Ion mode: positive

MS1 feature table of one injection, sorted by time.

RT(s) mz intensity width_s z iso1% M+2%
597 159.974 1.5e1 5 - - -
598 143.969 1.8e1 3 - - -
598 184.988 1.8e1 4 - - -
598 169.983 2.2e1 6 - - -
599 415.222 1.6e1 6 - - -
599 165.987 9.1e0 3 - - -
600 154.998 1.5e1 5 - - -
600 446.266 1.1e1 6 - - -
600 171.998 1.5e1 13 - - -
602 182.988 1.7e1 8 - - -
602 101.074 1.0e1 5 - - -
603 139.992 3.1e1 14 - - -
603 112.522 1.2e1 4 - - -
603 130.013 1.2e1 4 - - -
603 140.996 1.1e1 5 - - -
603 241.892 1.8e1 3 - - -
604 243.887 1.0e1 4 - - -
604 159.969 9.1e0 4 - - -
605 158.011 2.7e1 6 - - -
605 143.961 2.5e1 6 - - -
607 446.260 9.1e0 5 - - -
607 141.963 3.9e1 7 - - -
607 112.958 1.1e1 4 - - -
608 115.967 2.3e1 27 - - -
608 111.985 2.1e1 5 - - -
608 184.988 2.2e1 3 - - -
610 154.994 1.6e1 8 - - -
610 169.983 1.5e1 11 - - -
610 135.120 1.0e1 3 - - -
611 112.516 1.3e1 7 - - -
611 117.963 1.2e1 3 - - -
611 111.989 1.8e1 13 - - -
611 337.248 1.2e1 6 - - -
612 113.017 1.5e1 8 - - -
612 114.971 1.0e1 6 - - -
615 353.277 4.6e1 7 - - -
615 367.155 1.5e1 4 - - -
615 130.012 1.3e1 7 - - -
615 113.020 1.2e1 4 - - -
616 145.940 2.0e1 3 - - -
617 730.305 1.9e1 6 - - -
618 139.994 3.5e1 9 - - -
618 156.993 1.2e1 4 - - -
619 241.890 1.7e1 15 - - -
619 145.934 1.2e1 4 - - -
619 145.957 1.4e1 8 - - -
620 100.510 2.6e1 27 - - -
621 159.973 1.0e1 10 - - -
622 169.988 1.0e1 4 - - -
623 130.971 4.2e1 23 - - -
623 241.896 1.5e1 7 - - -
623 520.280 1.0e1 5 - - -
623 139.990 2.3e1 4 - - -
626 130.012 1.2e1 3 - - -
626 112.960 1.0e1 5 - - -
626 100.014 1.3e1 7 - - -
626 140.997 1.2e1 6 - - -
626 145.961 1.1e1 5 - - -
627 695.414 3.5e1 8 - - -
627 733.317 1.0e1 3 - - -
627 497.330 3.3e1 5 - - -
627 660.380 1.1e1 6 - - -
628 677.382 1.7e1 5 - - -
628 366.651 1.0e1 6 - - -
628 261.228 3.5e1 13 - - -
628 659.365 3.4e1 5 - - -
628 335.264 3.3e1 4 - - -
628 515.331 1.7e1 6 - - -
628 113.017 1.4e1 17 - - -
628 258.896 9.4e0 6 - - -
629 139.991 2.8e1 6 - - -
629 184.994 1.8e1 3 - - -
629 366.150 1.8e1 9 - - -
629 293.216 1.1e1 6 - - -
630 158.007 2.6e1 21 - - -
630 111.522 2.4e1 32 - - -
630 696.417 1.1e1 11 - - -
630 699.369 4.9e1 9 - - -
631 143.968 2.4e1 12 - - -
631 695.424 2.7e1 6 - - -
632 258.895 1.0e1 6 - - -
633 172.002 1.1e1 5 - - -
633 154.995 2.0e1 5 - - -
635 141.966 4.0e1 12 - - -
636 368.151 1.9e1 5 - - -
636 112.520 1.4e1 16 - - -
636 521.294 9.1e0 5 - - -
636 705.333 1.0e1 6 - - -
637 515.340 1.1e1 5 - - -
638 731.295 2.9e1 3 - - -
638 140.998 1.1e1 9 - - -
638 169.984 1.0e1 4 - - -
639 159.971 1.2e1 3 - - -
639 112.968 1.1e1 5 - - -
640 354.279 4.9e1 10 - - -
640 115.969 2.4e1 18 - - -
640 186.965 4.4e1 13 - - -
640 184.990 2.3e1 8 - - -
640 165.993 9.1e0 9 - - -
641 128.955 3.8e1 35 - - -
641 477.293 2.2e1 7 - - -
641 143.966 1.8e1 8 - - -
641 516.322 9.1e0 4 - - -
642 141.962 4.5e1 19 - - -
643 261.226 4.1e1 6 - - -
643 335.265 3.5e1 11 - - -
643 111.523 2.6e1 13 - - -
643 519.338 3.7e1 4 - - -
643 515.325 1.8e1 5 - - -
644 366.147 2.1e1 6 - - -
644 241.890 1.6e1 9 - - -
644 112.517 1.6e1 4 - - -
644 262.228 1.3e1 4 - - -
644 571.260 1.2e1 3 - - -
644 677.395 1.4e1 4 - - -
644 101.073 1.3e1 4 - - -
645 102.018 1.1e1 5 - - -
646 159.967 1.2e1 3 - - -
647 139.992 3.4e1 16 - - -
647 111.984 2.0e1 8 - - -
647 169.986 1.8e1 3 - - -
647 145.941 1.4e1 8 - - -
648 477.292 2.5e1 4 - - -
648 100.013 1.2e1 14 - - -
650 140.993 1.5e1 3 - - -
650 184.995 2.1e1 9 - - -
652 182.981 2.1e1 4 - - -
653 111.986 1.9e1 6 - - -
653 278.228 1.7e1 8 - - -
653 775.434 1.7e1 7 - - -
653 154.995 1.5e1 5 - - -
653 158.009 2.0e1 8 - - -
653 775.451 1.5e1 4 - - -
653 153.984 9.1e0 8 - - -
654 117.961 1.4e1 10 - - -
654 112.961 1.1e1 7 - - -
655 186.967 4.4e1 8 - - -
655 169.979 1.1e1 4 - - -
656 520.278 1.8e1 5 - - -
656 138.984 9.1e0 7 - - -
656 100.510 3.3e1 39 - - -
656 113.016 1.5e1 4 - - -
656 156.978 1.5e1 4 - - -
657 114.970 9.5e0 3 - - -
657 115.966 1.9e1 15 - - -
657 130.014 1.5e1 6 - - -
658 143.968 2.1e1 9 - - -
658 156.995 1.2e1 6 - - -
658 520.270 2.3e1 3 - - -
659 145.945 1.9e1 4 - - -
659 165.994 1.1e1 6 - - -
660 115.970 2.6e1 8 - - -
660 112.523 1.1e1 6 - - -
660 130.971 3.8e1 34 - - -
660 184.988 2.5e1 4 - - -
661 139.992 3.4e1 4 - - -
663 839.517 1.2e1 6 - - -
663 117.969 1.0e1 3 - - -
663 169.984 1.4e1 15 - - -
663 101.070 1.2e1 5 - - -
664 158.006 1.9e1 11 - - -
664 223.991 1.1e1 8 - - -
665 117.965 1.0e1 6 - - -
666 139.995 3.5e1 7 - - -
666 115.969 2.0e1 6 - - -
666 479.308 1.8e1 3 - - -
666 141.005 1.6e1 3 - - -
666 775.429 1.1e1 4 - - -
666 141.962 3.8e1 7 - - -
666 145.956 9.6e0 6 - - -
667 337.281 1.0e1 8 - - -
667 165.992 1.0e1 9 - - -
668 184.986 3.0e1 10 - - -
668 184.993 2.6e1 5 - - -
669 112.968 1.6e1 3 - - -
670 521.353 4.4e1 9 - - -
671 139.992 3.5e1 23 - - -
671 839.497 1.0e1 4 - - -
671 186.967 3.7e1 7 - - -
671 775.438 9.5e0 3 - - -
672 182.979 2.6e1 5 - - -
672 169.978 1.1e1 6 - - -
672 561.275 1.1e1 3 - - -
673 141.966 4.2e1 17 - - -
673 158.004 1.8e1 4 - - -
673 337.288 1.3e1 6 - - -
674 353.275 3.0e1 5 - - -
674 113.018 1.8e1 19 - - -
674 261.225 1.3e1 3 - - -
675 579.285 3.0e1 4 - - -
675 112.959 1.6e1 6 - - -
675 128.955 3.4e1 14 - - -
675 505.259 1.5e1 9 - - -
675 100.015 1.2e1 13 - - -
676 839.510 1.4e1 6 - - -
676 241.889 1.7e1 5 - - -
677 113.969 4.3e1 10 - - -
678 353.271 3.7e1 6 - - -
678 497.321 1.2e1 7 - - -
678 101.073 1.1e1 9 - - -
